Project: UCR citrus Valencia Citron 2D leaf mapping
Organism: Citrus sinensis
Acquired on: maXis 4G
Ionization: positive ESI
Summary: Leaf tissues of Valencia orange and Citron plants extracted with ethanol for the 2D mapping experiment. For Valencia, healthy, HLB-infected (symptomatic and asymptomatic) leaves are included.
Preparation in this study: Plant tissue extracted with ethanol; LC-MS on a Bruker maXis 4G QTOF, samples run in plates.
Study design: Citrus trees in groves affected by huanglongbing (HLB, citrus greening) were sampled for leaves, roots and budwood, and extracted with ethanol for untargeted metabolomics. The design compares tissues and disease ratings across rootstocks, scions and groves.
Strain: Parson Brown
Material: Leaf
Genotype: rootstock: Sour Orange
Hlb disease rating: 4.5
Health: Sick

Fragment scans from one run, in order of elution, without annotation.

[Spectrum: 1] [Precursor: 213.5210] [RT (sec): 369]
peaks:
141.016; 100%
202.012; 83%
211.020; 72%
212.017; 42%
142.019; 28%
126.011; 17%
145.996; 15%
143.999; 14%
127.048; 10%
169.174; 10%
162.010; 10%
203.008; 10%
158.071; 9%
125.988; 8%

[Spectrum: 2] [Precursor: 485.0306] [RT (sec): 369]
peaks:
485.030; 100%
339.019; 99%
195.025; 94%
140.032; 67%
340.021; 64%
232.009; 55%
348.026; 48%
213.999; 39%
349.019; 38%
250.022; 30%
141.016; 28%
403.014; 18%
272.026; 17%
273.030; 15%

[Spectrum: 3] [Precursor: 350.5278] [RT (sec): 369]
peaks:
339.021; 100%
195.026; 58%
348.025; 49%
340.018; 35%
140.030; 25%
349.025; 20%
141.014; 16%
213.999; 16%
232.008; 12%
126.011; 11%
250.022; 10%
158.042; 9%
186.021; 9%
272.033; 5%

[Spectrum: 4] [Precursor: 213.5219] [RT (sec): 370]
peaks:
141.016; 100%
202.014; 79%
211.018; 50%
126.011; 15%
212.020; 13%
143.999; 10%
162.010; 10%
170.048; 10%
161.045; 9%
140.032; 9%
203.012; 8%
178.081; 8%
139.039; 7%
210.972; 7%

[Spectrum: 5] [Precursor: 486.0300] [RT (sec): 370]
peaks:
195.027; 100%
486.030; 53%
140.031; 51%
339.020; 50%
349.024; 36%
232.010; 34%
340.018; 27%
158.042; 25%
250.019; 21%
141.015; 19%
348.032; 17%
195.004; 14%
213.999; 10%
186.022; 9%

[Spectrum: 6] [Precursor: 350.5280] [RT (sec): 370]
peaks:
348.025; 100%
195.026; 92%
339.021; 90%
340.025; 40%
141.014; 40%
232.011; 39%
349.025; 18%
213.999; 18%
140.032; 16%
186.027; 14%
341.073; 12%
250.017; 11%
272.015; 11%
204.034; 10%

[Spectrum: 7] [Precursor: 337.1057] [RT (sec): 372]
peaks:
337.107; 100%
335.231; 11%
294.910; 11%
250.944; 11%
296.915; 7%
118.936; 7%
168.048; 7%
290.894; 6%
245.117; 6%
308.909; 6%
232.924; 5%
259.122; 5%
269.915; 5%
81.071; 5%

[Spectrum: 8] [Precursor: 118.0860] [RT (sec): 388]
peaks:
118.084; 100%
117.962; 11%
118.036; 10%
118.120; 8%

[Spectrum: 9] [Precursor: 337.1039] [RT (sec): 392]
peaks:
308.909; 100%
294.918; 72%
314.115; 59%
271.086; 57%
238.831; 49%
315.146; 48%
335.070; 46%
312.929; 45%
154.084; 38%
109.098; 36%
153.056; 36%
295.912; 35%
320.866; 35%
334.902; 33%

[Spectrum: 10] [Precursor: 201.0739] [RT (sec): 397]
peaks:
178.057; 100%
187.061; 92%
194.987; 32%
176.977; 29%
201.078; 28%
178.228; 22%
176.962; 18%
198.104; 17%
153.002; 17%
167.021; 17%
187.172; 16%
192.067; 16%
147.122; 15%
156.054; 15%

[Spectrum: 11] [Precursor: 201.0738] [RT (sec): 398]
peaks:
178.057; 100%
201.074; 80%
187.066; 40%
176.979; 14%
192.066; 12%
169.056; 8%
171.043; 8%
194.991; 8%
199.067; 7%
148.082; 6%
189.048; 6%
190.065; 6%
114.971; 6%
141.034; 6%

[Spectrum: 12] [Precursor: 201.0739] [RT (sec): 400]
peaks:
178.058; 100%
187.063; 58%
201.071; 21%
176.982; 21%
149.039; 17%
190.063; 15%
181.990; 11%
159.053; 10%
176.959; 8%
186.863; 8%
155.034; 8%
160.050; 8%
144.025; 8%
177.060; 8%

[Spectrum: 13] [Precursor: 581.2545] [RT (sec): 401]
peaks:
581.259; 100%
337.103; 22%
579.260; 11%
338.107; 4%
435.197; 3%
187.093; 3%
251.888; 2%
248.888; 2%
339.113; 2%
450.870; 2%
578.312; 2%
359.149; 2%
416.956; 2%
515.022; 2%

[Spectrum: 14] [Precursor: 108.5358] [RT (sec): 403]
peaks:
96.000; 100%
81.072; 51%
87.004; 43%
88.991; 24%

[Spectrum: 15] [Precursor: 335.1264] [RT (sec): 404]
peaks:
335.128; 100%
204.935; 6%
324.912; 6%
151.061; 6%
199.070; 6%
294.910; 6%
315.045; 5%
249.957; 5%
141.093; 5%
160.070; 5%
326.885; 5%
282.077; 5%
296.914; 5%
120.082; 5%

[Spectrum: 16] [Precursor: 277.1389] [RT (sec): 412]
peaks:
277.140; 100%
156.037; 27%
149.015; 18%
131.001; 10%
159.002; 5%
252.964; 4%
223.948; 4%
217.048; 4%
95.084; 4%
234.954; 3%
237.165; 3%
203.033; 3%
221.034; 3%
221.073; 3%

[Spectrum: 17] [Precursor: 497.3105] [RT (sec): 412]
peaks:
497.317; 100%
335.255; 20%
267.096; 19%
81.033; 17%
127.040; 17%
131.087; 14%
85.029; 10%
95.083; 10%
336.264; 9%
494.155; 9%
495.154; 9%
462.351; 8%
479.300; 8%
353.164; 8%

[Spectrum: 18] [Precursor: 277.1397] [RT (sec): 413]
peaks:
277.140; 100%
156.036; 37%
229.993; 17%
198.965; 11%
234.954; 10%
137.136; 9%
118.001; 7%
196.107; 7%
220.873; 6%
93.021; 6%
272.993; 6%
191.028; 6%
232.052; 6%
131.002; 6%

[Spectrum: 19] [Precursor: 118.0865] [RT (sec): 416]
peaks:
118.085; 100%
116.120; 10%

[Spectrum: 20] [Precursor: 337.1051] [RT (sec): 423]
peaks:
337.109; 100%
335.119; 17%
287.072; 17%
177.056; 11%
312.927; 10%
284.939; 8%
290.899; 8%
306.092; 8%
173.050; 8%
272.890; 8%
328.912; 8%
80.945; 7%
240.032; 7%
129.051; 7%

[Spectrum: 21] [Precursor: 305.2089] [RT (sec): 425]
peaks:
305.211; 100%
259.096; 16%
268.918; 13%
259.058; 12%
264.062; 11%
283.024; 10%
290.293; 10%
132.080; 10%
202.035; 10%
271.911; 10%
303.057; 9%
281.932; 9%
245.016; 8%
297.906; 8%

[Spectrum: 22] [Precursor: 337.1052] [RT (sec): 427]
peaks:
337.104; 100%
287.077; 11%
308.086; 10%
326.115; 10%
309.193; 9%
335.080; 9%
301.085; 8%
242.873; 8%
204.890; 7%
248.940; 7%
259.930; 7%
289.091; 7%
307.926; 7%
312.923; 7%

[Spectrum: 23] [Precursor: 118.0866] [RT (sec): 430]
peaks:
118.087; 100%
117.074; 12%
116.975; 12%
118.116; 10%
116.935; 7%

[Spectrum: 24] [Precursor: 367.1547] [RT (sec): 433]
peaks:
367.157; 100%
365.157; 15%
229.092; 14%
189.063; 13%
269.124; 12%
343.927; 12%
211.960; 10%
258.099; 10%
330.883; 9%
284.121; 9%
327.129; 9%
202.951; 9%
234.931; 9%
266.947; 9%

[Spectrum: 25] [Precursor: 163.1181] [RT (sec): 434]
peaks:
163.118; 100%
141.086; 14%
149.122; 13%
149.083; 9%
148.077; 9%
121.093; 9%
127.068; 9%
107.058; 8%
81.070; 7%
135.085; 7%
121.079; 6%
134.045; 6%
84.959; 5%
140.028; 5%

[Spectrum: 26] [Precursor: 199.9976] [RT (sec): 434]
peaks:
199.995; 100%
176.017; 27%
175.975; 25%
194.991; 20%
197.055; 19%
92.925; 17%
162.060; 16%
176.199; 16%
185.033; 16%
185.059; 15%
177.050; 15%
156.979; 14%
150.137; 13%
176.984; 13%

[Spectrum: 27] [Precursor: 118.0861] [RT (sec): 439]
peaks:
118.085; 100%
94.945; 10%

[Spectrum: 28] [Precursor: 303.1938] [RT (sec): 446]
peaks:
303.196; 100%
260.906; 31%
288.026; 16%
289.078; 15%
204.977; 14%
234.089; 13%
299.091; 13%
261.127; 12%
84.957; 12%
187.029; 12%
178.077; 12%
215.926; 11%
267.191; 10%
299.121; 10%

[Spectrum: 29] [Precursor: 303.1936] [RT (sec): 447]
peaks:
303.190; 100%
259.104; 23%
269.928; 19%
290.082; 19%
281.305; 17%
229.058; 16%
290.782; 14%
242.085; 13%
299.906; 13%
107.085; 13%
242.909; 13%
253.910; 12%
259.964; 11%
262.944; 10%

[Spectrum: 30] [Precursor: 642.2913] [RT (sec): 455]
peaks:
642.292; 100%
528.217; 13%
542.241; 9%
529.226; 9%
530.227; 8%
542.209; 7%
544.252; 4%
513.277; 4%
556.244; 4%
376.856; 4%
229.082; 4%
472.825; 4%
491.194; 4%
459.324; 4%

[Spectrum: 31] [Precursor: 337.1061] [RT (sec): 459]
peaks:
337.104; 100%
151.111; 15%
232.877; 14%
294.157; 14%
97.103; 13%
300.908; 13%
304.901; 12%
335.225; 12%
240.906; 11%
300.887; 10%
315.693; 10%
272.998; 10%
284.029; 10%
300.087; 10%

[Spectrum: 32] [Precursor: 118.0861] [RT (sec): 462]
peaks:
118.086; 100%
76.926; 11%

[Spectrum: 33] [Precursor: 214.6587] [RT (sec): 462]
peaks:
193.124; 100%
139.043; 53%
201.142; 42%
166.986; 41%
193.052; 38%
194.207; 38%
204.919; 38%
170.047; 37%
204.081; 34%
172.977; 33%
176.938; 33%
182.052; 33%
189.950; 33%
172.082; 32%

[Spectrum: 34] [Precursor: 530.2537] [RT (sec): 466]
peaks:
189.055; 100%
485.194; 68%
203.070; 23%
486.196; 23%
530.252; 14%
255.105; 12%
283.132; 11%
131.049; 11%
363.085; 11%
190.059; 9%
175.040; 7%
284.139; 6%
487.206; 6%
377.108; 6%

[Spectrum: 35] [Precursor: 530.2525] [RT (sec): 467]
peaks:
189.056; 100%
485.198; 72%
203.073; 24%
283.134; 19%
486.203; 17%
255.104; 12%
190.059; 10%
131.049; 10%
229.087; 10%
363.089; 8%
530.246; 7%
377.105; 7%
215.069; 5%
528.217; 5%

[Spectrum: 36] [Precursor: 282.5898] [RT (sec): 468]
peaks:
271.081; 100%
262.077; 35%
280.089; 23%
281.089; 13%
223.170; 9%
163.152; 7%
257.280; 6%
263.086; 5%
225.086; 5%
236.051; 5%
159.038; 4%
211.952; 4%
224.817; 4%
240.066; 4%

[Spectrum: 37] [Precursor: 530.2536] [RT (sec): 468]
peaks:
485.197; 100%
189.054; 39%
486.199; 20%
203.071; 13%
283.136; 10%
131.049; 8%
530.254; 8%
190.057; 7%
255.105; 5%
187.041; 4%
159.044; 4%
295.134; 3%
256.106; 3%
284.135; 3%

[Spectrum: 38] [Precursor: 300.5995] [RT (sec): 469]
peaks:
289.096; 100%
280.081; 45%
271.082; 31%
262.077; 23%
230.934; 15%
225.116; 15%
263.039; 15%
264.899; 14%
206.070; 13%
232.101; 13%
266.946; 12%
170.967; 12%
258.156; 12%
223.053; 12%

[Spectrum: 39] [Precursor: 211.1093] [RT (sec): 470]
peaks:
176.041; 100%
185.043; 70%
194.052; 58%
144.005; 49%
125.988; 47%
147.024; 43%
78.885; 42%
199.056; 41%
184.955; 29%
208.064; 25%
175.030; 23%
148.045; 22%
191.938; 19%
147.986; 16%

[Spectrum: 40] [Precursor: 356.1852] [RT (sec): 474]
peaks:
354.124; 100%
308.909; 85%
225.862; 83%
233.064; 77%
84.958; 72%
220.933; 72%
272.132; 72%
266.852; 70%
233.090; 66%
312.993; 64%
347.688; 64%
146.014; 62%
102.961; 60%
190.050; 55%

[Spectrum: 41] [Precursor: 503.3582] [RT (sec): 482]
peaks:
379.217; 100%
195.055; 68%
163.146; 60%
235.088; 50%
177.043; 30%
361.200; 30%
481.285; 30%
203.178; 26%
319.144; 26%
95.085; 22%
380.222; 20%
164.150; 18%
199.064; 17%
136.125; 17%

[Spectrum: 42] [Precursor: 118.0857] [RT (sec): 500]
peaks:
118.087; 100%
100.025; 5%

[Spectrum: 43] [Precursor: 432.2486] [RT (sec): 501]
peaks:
432.246; 100%
367.176; 33%
287.115; 14%
293.135; 13%
377.738; 13%
385.201; 12%
349.171; 12%
269.108; 10%
89.058; 9%
286.141; 9%
347.874; 9%
371.850; 9%
229.087; 9%
335.172; 9%

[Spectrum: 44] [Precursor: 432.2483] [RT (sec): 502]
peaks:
432.247; 100%
367.181; 52%
317.183; 25%
349.173; 20%
335.192; 19%
287.122; 14%
196.151; 13%
336.259; 13%
430.226; 13%
370.877; 9%
269.185; 9%
302.135; 9%
333.185; 8%
402.133; 8%

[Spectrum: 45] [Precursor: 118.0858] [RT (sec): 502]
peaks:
118.086; 100%
75.474; 12%

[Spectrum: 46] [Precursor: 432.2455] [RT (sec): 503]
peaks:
432.246; 100%
430.325; 11%
229.078; 8%
429.315; 8%
367.181; 8%
385.189; 8%
287.120; 7%
317.193; 6%
421.726; 6%
349.181; 5%
247.088; 5%
318.187; 4%
106.954; 4%
217.077; 4%

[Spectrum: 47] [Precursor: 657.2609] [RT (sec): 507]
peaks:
657.260; 100%
597.236; 54%
655.193; 38%
598.242; 36%
595.170; 15%
597.179; 13%
569.249; 11%
570.249; 11%
441.191; 9%
469.182; 9%
598.171; 9%
599.227; 9%
596.173; 9%
468.177; 8%

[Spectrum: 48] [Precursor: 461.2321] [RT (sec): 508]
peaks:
461.232; 100%
299.116; 66%
281.106; 43%
459.350; 21%
458.342; 21%
360.859; 20%
335.188; 18%
322.127; 17%
380.195; 16%
331.120; 16%
111.119; 15%
269.119; 15%
91.041; 13%
217.083; 13%

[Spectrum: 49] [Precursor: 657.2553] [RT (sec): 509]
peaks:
657.257; 100%
597.234; 68%
598.241; 34%
469.192; 15%
569.242; 14%
467.167; 13%
599.235; 12%
496.176; 12%
439.146; 9%
453.160; 8%
599.178; 8%
491.844; 7%
654.429; 7%
482.163; 7%

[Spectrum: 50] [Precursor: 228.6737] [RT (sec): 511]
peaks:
207.143; 100%
193.128; 27%
185.115; 15%
175.045; 13%
163.085; 12%
154.114; 11%
214.150; 11%
185.096; 11%
214.062; 9%
126.081; 8%
210.064; 8%
182.819; 8%
187.076; 7%
171.107; 6%

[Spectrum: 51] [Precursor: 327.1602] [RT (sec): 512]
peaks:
327.163; 100%
297.127; 28%
230.932; 17%
300.892; 14%
259.095; 14%
271.091; 13%
258.086; 12%
240.968; 11%
285.091; 10%
155.089; 9%
269.124; 9%
77.007; 9%
95.016; 9%
242.056; 8%

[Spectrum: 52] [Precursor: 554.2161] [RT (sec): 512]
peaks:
554.216; 100%
338.107; 40%
310.103; 33%
508.022; 10%
311.112; 10%
292.822; 9%
324.074; 8%
268.102; 7%
242.208; 7%
339.105; 7%
81.039; 7%
267.056; 6%
106.914; 6%
172.169; 6%

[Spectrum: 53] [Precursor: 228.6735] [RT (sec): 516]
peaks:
207.146; 100%
175.040; 29%
187.035; 21%
193.129; 20%
154.113; 20%
213.055; 18%
171.101; 13%
214.063; 9%
201.057; 9%
164.137; 7%
131.978; 7%
186.965; 7%
140.056; 7%
173.095; 7%

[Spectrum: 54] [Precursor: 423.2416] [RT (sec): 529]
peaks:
381.207; 100%
353.211; 12%
325.141; 11%
382.212; 9%
339.156; 9%
405.237; 8%
418.199; 6%
313.145; 6%
409.686; 5%
271.098; 5%
283.079; 5%
326.144; 5%
405.746; 5%
229.090; 4%

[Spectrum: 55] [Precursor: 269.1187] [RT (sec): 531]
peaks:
228.092; 100%
237.095; 100%
221.007; 22%
185.057; 22%
260.113; 16%
209.067; 15%
269.116; 14%
199.076; 13%
214.078; 12%
228.749; 12%
131.089; 12%
152.887; 12%
248.787; 12%
202.075; 11%

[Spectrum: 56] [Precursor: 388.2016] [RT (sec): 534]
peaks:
241.215; 100%
388.203; 53%
95.051; 21%
297.106; 21%
312.119; 18%
386.370; 18%
277.885; 17%
335.187; 17%
97.027; 16%
244.964; 16%
247.077; 15%
359.076; 15%
371.914; 15%
379.206; 15%

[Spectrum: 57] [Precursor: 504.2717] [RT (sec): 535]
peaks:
504.269; 100%
287.114; 37%
455.248; 25%
455.737; 25%
267.092; 20%
466.730; 20%
456.232; 18%
329.893; 17%
388.198; 15%
127.040; 14%
182.030; 14%
200.992; 14%
304.208; 14%
110.110; 14%

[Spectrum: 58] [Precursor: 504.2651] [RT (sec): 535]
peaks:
504.269; 100%
455.231; 46%
455.728; 40%
335.182; 33%
287.115; 27%
137.110; 22%
389.231; 22%
285.107; 21%
349.164; 21%
232.180; 18%
97.027; 18%
311.885; 17%
316.130; 17%
360.854; 17%

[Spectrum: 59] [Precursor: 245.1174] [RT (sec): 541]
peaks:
245.114; 100%
189.053; 72%
221.152; 23%
131.050; 17%
219.079; 16%
194.920; 15%
115.052; 13%
95.086; 12%
215.085; 12%
212.053; 12%
187.027; 11%
202.059; 11%
230.066; 11%
159.043; 10%

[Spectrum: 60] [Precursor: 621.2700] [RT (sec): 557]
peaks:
621.271; 100%
521.256; 11%
547.231; 9%
503.258; 8%
447.219; 6%
97.062; 5%
501.238; 5%
419.181; 5%
519.240; 5%
533.213; 5%
492.220; 4%
593.290; 4%
475.219; 4%
522.062; 3%

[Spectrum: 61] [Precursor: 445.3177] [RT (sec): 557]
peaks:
241.218; 100%
403.187; 63%
335.128; 52%
242.221; 22%
334.117; 16%
404.194; 16%
427.310; 14%
245.147; 7%
311.105; 6%
187.097; 5%
241.149; 4%
412.000; 4%
234.946; 4%
313.145; 4%

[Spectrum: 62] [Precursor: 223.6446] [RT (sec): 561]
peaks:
212.137; 100%
203.133; 67%
149.012; 53%
167.022; 42%
131.000; 39%
199.995; 18%
95.085; 16%
200.978; 16%
95.071; 14%
112.031; 13%
213.139; 12%
181.061; 12%
170.952; 11%
193.945; 10%

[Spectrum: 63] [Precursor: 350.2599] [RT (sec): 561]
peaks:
350.258; 100%
313.276; 35%
239.237; 23%
331.218; 21%
223.045; 15%
331.281; 12%
81.069; 9%
131.003; 9%
295.194; 9%
231.158; 7%
332.282; 7%
233.164; 7%
314.277; 6%
97.099; 6%

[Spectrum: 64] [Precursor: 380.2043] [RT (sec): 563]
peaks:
380.204; 100%
299.118; 31%
313.148; 24%
335.191; 23%
281.107; 15%
300.124; 12%
257.065; 10%
258.084; 8%
308.903; 8%
317.181; 6%
95.083; 6%
282.122; 6%
261.215; 5%
107.085; 5%

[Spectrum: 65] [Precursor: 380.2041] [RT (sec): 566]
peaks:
380.204; 100%
299.118; 31%
313.143; 30%
257.082; 23%
281.109; 9%
335.189; 8%
317.176; 8%
314.151; 5%
299.080; 5%
215.035; 5%
300.120; 4%
203.068; 4%
177.010; 3%
127.040; 3%

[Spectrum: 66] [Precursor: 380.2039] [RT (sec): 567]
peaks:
257.079; 100%
380.206; 97%
313.145; 95%
299.116; 34%
215.081; 18%
314.147; 16%
281.107; 14%
335.190; 13%
317.187; 13%
300.120; 11%
173.097; 10%
185.045; 9%
183.080; 9%
211.075; 9%

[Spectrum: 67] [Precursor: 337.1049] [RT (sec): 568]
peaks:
337.107; 100%
279.887; 18%
303.155; 12%
213.027; 11%
289.085; 11%
302.905; 11%
148.121; 11%
222.878; 11%
239.143; 10%
310.916; 9%
314.924; 9%
316.173; 9%
219.177; 9%
263.059; 9%

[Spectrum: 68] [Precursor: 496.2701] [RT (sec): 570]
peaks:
487.263; 100%
487.767; 56%
488.271; 17%
333.175; 15%
93.071; 8%
317.186; 8%
357.166; 8%
454.233; 7%
219.056; 6%
335.187; 5%
433.306; 5%
317.131; 5%
217.040; 4%
144.007; 4%

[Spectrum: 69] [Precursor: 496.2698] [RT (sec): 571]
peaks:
487.265; 100%
487.768; 73%
335.188; 36%
317.176; 34%
496.268; 33%
488.274; 25%
241.167; 13%
267.104; 12%
336.195; 10%
433.300; 10%
487.157; 10%
493.771; 10%
380.190; 10%
445.500; 10%

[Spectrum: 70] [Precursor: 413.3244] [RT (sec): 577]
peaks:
413.326; 100%
404.864; 14%
265.216; 13%
401.832; 12%
387.785; 11%
411.113; 11%
173.994; 11%
300.835; 11%
411.370; 11%
318.833; 10%
248.948; 9%
81.071; 9%
383.856; 9%
135.117; 8%

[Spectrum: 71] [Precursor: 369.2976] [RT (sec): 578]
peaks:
369.300; 100%
323.150; 11%
310.901; 10%
119.085; 8%
317.888; 8%
162.905; 7%
254.040; 6%
290.120; 6%
302.877; 6%
320.982; 6%
350.307; 6%
245.079; 5%
321.109; 5%
343.882; 5%

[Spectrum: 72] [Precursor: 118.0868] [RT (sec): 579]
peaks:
118.085; 100%
117.958; 16%
118.119; 11%
116.941; 9%
116.969; 9%
118.056; 5%

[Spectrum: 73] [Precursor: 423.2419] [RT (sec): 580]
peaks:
423.244; 100%
317.178; 41%
367.183; 24%
368.185; 23%
420.980; 18%
307.158; 16%
338.260; 16%
111.121; 14%
180.989; 14%
214.081; 14%
336.213; 14%
371.841; 14%
127.039; 14%
320.852; 14%

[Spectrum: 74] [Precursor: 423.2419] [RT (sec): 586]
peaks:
423.239; 100%
367.184; 54%
335.192; 36%
285.098; 21%
374.199; 21%
303.111; 18%
349.169; 18%
267.095; 17%
287.120; 16%
363.248; 15%
382.706; 14%
219.012; 13%
335.262; 12%
385.152; 12%

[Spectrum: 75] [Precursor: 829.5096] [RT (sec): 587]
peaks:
829.507; 100%
551.279; 8%
335.264; 7%
519.286; 7%
827.507; 6%
610.455; 5%
336.268; 5%
825.531; 5%
825.957; 4%
706.090; 3%
333.204; 3%
499.299; 3%
827.170; 3%
163.151; 3%

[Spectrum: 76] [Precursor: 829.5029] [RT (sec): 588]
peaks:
829.505; 100%
243.085; 7%
519.302; 7%
827.624; 6%
261.221; 5%
827.510; 5%
827.961; 5%
380.373; 5%
717.410; 5%
222.024; 4%
715.438; 4%
303.108; 4%
439.251; 4%
507.405; 4%

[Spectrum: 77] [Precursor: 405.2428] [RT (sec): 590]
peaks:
189.056; 100%
255.104; 76%
269.112; 36%
163.145; 32%
281.126; 21%
131.049; 21%
175.040; 18%
203.073; 18%
403.190; 16%
243.101; 16%
267.104; 15%
190.059; 14%
295.133; 14%
161.063; 12%

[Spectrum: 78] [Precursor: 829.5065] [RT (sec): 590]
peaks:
829.506; 100%
519.288; 7%
827.511; 5%
827.952; 5%
427.226; 5%
551.280; 3%
622.711; 3%
351.174; 3%
229.087; 3%
458.727; 3%
262.243; 3%
740.631; 3%
750.154; 3%
530.395; 3%

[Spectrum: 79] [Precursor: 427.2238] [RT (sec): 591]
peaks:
427.223; 100%
243.065; 26%
376.697; 21%
303.235; 19%
149.062; 18%
385.016; 18%
337.000; 16%
248.098; 15%
253.074; 15%
390.343; 14%
198.034; 14%
235.071; 14%
325.080; 14%
149.133; 14%

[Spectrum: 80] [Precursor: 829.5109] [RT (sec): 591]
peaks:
829.505; 100%
243.081; 7%
551.304; 6%
827.515; 5%
519.292; 4%
427.224; 4%
530.383; 4%
520.314; 4%
551.266; 4%
336.269; 3%
244.103; 3%
331.941; 3%
826.968; 3%
823.829; 3%

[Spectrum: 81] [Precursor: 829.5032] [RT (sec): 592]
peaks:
829.504; 100%
519.293; 11%
551.282; 6%
508.407; 5%
444.055; 4%
827.510; 4%
827.463; 4%
612.036; 4%
658.212; 3%
313.272; 3%
507.402; 3%
826.441; 3%
551.247; 3%
593.192; 3%

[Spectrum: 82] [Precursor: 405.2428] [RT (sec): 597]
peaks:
255.101; 100%
405.240; 52%
189.056; 48%
269.120; 47%
281.116; 32%
163.149; 22%
323.169; 21%
256.104; 20%
295.136; 18%
131.048; 14%
243.102; 14%
149.135; 11%
190.060; 10%
161.126; 10%

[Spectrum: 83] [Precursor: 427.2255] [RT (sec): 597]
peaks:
427.226; 100%
260.138; 14%
406.872; 13%
425.719; 12%
425.360; 12%
173.129; 10%
377.331; 9%
425.244; 9%
95.082; 9%
267.082; 9%
398.840; 9%
291.096; 8%
377.221; 8%
405.293; 8%

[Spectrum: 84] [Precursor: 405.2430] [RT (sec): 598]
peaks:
255.103; 100%
405.243; 89%
269.118; 56%
189.055; 52%
163.150; 42%
243.100; 36%
281.120; 34%
203.072; 19%
199.040; 16%
271.135; 16%
256.106; 13%
244.103; 12%
297.145; 12%
267.100; 11%

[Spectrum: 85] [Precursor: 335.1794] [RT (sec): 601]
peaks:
335.177; 100%
221.029; 32%
203.024; 26%
85.102; 21%
317.282; 21%
185.011; 20%
97.104; 19%
241.217; 19%
132.985; 16%
261.067; 14%
93.073; 14%
273.137; 14%
217.045; 13%
184.173; 13%

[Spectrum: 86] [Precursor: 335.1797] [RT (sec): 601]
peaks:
335.180; 100%
241.221; 57%
203.027; 45%
261.065; 37%
243.055; 27%
95.085; 22%
185.018; 20%
318.297; 17%
159.036; 16%
323.680; 16%
221.038; 15%
315.890; 15%
175.031; 14%
123.113; 14%

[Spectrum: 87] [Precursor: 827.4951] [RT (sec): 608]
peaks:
827.489; 100%
519.290; 10%
335.253; 4%
121.101; 4%
243.081; 4%
331.192; 3%
291.191; 3%
147.116; 3%
653.190; 3%
451.935; 3%
766.894; 3%
593.276; 3%
365.193; 3%
791.011; 3%

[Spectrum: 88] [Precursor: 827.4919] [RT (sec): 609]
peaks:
827.493; 100%
519.305; 7%
611.874; 5%
549.256; 5%
181.057; 4%
550.265; 4%
568.288; 4%
349.235; 3%
626.448; 3%
647.436; 3%
670.784; 3%
611.358; 3%
470.751; 3%
825.956; 3%

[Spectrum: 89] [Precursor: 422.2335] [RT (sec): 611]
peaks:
422.233; 100%
137.137; 29%
365.167; 20%
123.117; 18%
385.183; 16%
95.093; 15%
97.102; 14%
203.171; 14%
323.880; 14%
373.663; 14%
109.102; 13%
179.037; 13%
256.088; 13%
359.945; 13%

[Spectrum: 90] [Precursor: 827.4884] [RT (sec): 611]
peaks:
827.488; 100%
519.295; 10%
549.265; 7%
825.980; 5%
544.501; 5%
337.278; 5%
520.287; 5%
562.040; 4%
243.084; 4%
353.289; 4%
350.816; 4%
148.091; 4%
335.246; 4%
569.190; 4%

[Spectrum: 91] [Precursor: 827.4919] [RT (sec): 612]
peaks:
827.500; 100%
549.272; 17%
825.964; 8%
512.218; 8%
365.170; 8%
608.260; 8%
497.308; 7%
163.146; 7%
368.231; 6%
519.299; 6%
520.310; 6%
426.051; 6%
291.212; 6%
396.887; 5%
